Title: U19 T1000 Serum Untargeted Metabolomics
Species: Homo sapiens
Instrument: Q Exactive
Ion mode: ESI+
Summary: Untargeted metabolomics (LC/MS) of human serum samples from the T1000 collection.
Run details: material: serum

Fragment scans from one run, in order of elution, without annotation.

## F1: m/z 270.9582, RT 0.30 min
80.9480 619
82.9450 175
90.9767 68
96.9219 112
104.9924 403
116.9924 103
135.0031 999
136.0066 36
165.0136 69
203.0528 68
212.9997 83
214.0065 96
225.0345 36
234.9815 144

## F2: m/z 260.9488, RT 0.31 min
80.9480 593
82.9451 333
135.0031 999
216.1234 48
229.0321 82
244.1180 31

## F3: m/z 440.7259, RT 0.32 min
80.9481 284
82.9451 250
96.9221 44
135.0031 999
136.0066 59
150.0138 71
154.9695 65
162.0502 284
191.0406 70
191.0775 33
194.0224 133
213.0001 69
234.9816 448
261.0581 57
324.1032 67

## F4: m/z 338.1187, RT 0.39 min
80.9481 111
82.9450 61
135.0031 140
149.0189 61
164.9205 61
176.0660 999
177.0694 61
218.0765 33
234.9817 58
248.0870 133
338.1185 40

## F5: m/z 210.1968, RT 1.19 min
60.0812 62
64.0822 33
80.9481 115
87.0444 40
106.1026 39
113.1091 40
115.1492 36
125.0950 100
132.1574 42
138.0275 65
151.0391 131
155.1862 42
192.1019 75
193.8880 46
210.1968 999

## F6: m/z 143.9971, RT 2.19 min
72.0811 49
84.9598 999
100.1121 241
102.9703 134
114.1153 159
120.9810 38
121.9663 51
122.0195 36

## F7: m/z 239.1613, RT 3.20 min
57.9628 67
58.0657 64
60.0812 158
84.9597 163
85.1162 53
89.0599 71
90.9768 86
91.8911 97
100.1121 156
123.0806 119
137.0601 88
147.0684 79
179.0705 105
181.0499 111
193.9884 80
195.8427 66
212.8914 62
216.9506 152
234.9614 135
239.1618 999

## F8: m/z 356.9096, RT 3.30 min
74.0968 33
80.9482 66
90.9767 999
96.9919 34
112.0408 36
150.0564 33
215.8653 37
220.9347 515
288.9223 230
337.6819 35

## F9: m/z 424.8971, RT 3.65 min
53.9741 44
54.9120 40
56.9040 38
80.9480 92
90.9767 999
104.0868 46
137.0891 44
152.9570 43
181.0421 45
213.7662 53
220.9346 615
288.9217 347
333.8957 45

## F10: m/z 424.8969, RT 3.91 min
54.0375 43
64.9025 46
76.9128 46
80.9482 45
89.0597 58
90.9767 999
101.0599 43
128.9392 53
132.9630 43
150.0617 50
158.9644 71
175.1806 50
193.9209 49
216.0479 49
220.9348 703
248.2948 52
263.0370 46
288.9222 303
341.8572 49

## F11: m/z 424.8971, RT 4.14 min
54.9865 34
80.9479 103
90.9767 999
171.8524 47
185.0499 42
195.0533 52
220.9347 696
288.9218 362
356.8911 52

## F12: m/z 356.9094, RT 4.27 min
80.9480 35
90.9767 999
220.9346 575
285.0427 31
288.9218 271

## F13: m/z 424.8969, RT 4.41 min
90.9767 999
91.8915 56
123.9500 31
220.9346 652
226.1128 37
228.9135 36
281.8941 39
288.9225 452
338.2383 40
364.3983 38

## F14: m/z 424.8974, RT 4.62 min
64.9778 47
80.9481 68
90.9767 999
92.0547 34
109.8757 35
121.8504 34
146.8202 37
181.9148 35
195.9266 33
220.9347 549
288.9222 296
330.2930 37

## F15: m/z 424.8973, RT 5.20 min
80.9481 51
90.9767 999
160.0554 31
196.2014 40
220.9347 521
234.1387 39
288.9221 262
289.8712 36
334.8834 31

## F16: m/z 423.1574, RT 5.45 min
64.9778 36
80.9480 90
82.9450 92
90.9767 999
133.0865 39
140.0681 33
151.8182 33
158.9640 50
164.0773 32
190.9500 31
218.9200 50
220.9347 522
226.9515 41
288.9218 265

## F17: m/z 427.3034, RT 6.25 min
50.9754 42
63.8880 41
80.0151 51
80.9479 83
82.9450 90
90.9767 268
140.0689 46
180.9574 49
270.9451 53
324.3251 75
330.0935 54
427.3033 999

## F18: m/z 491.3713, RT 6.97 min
54.9390 56
56.9480 57
68.0325 53
80.9481 75
90.9767 603
109.0355 59
112.1536 75
116.9517 69
130.8771 56
141.1071 70
152.9690 71
211.0714 77
268.1413 144
314.9555 69
328.1848 67
367.1909 81
402.9640 75
491.3708 999

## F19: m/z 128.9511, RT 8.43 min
77.9989 162
86.0065 80
87.0041 999
88.9526 62
96.0093 84
111.9685 49
113.9639 574
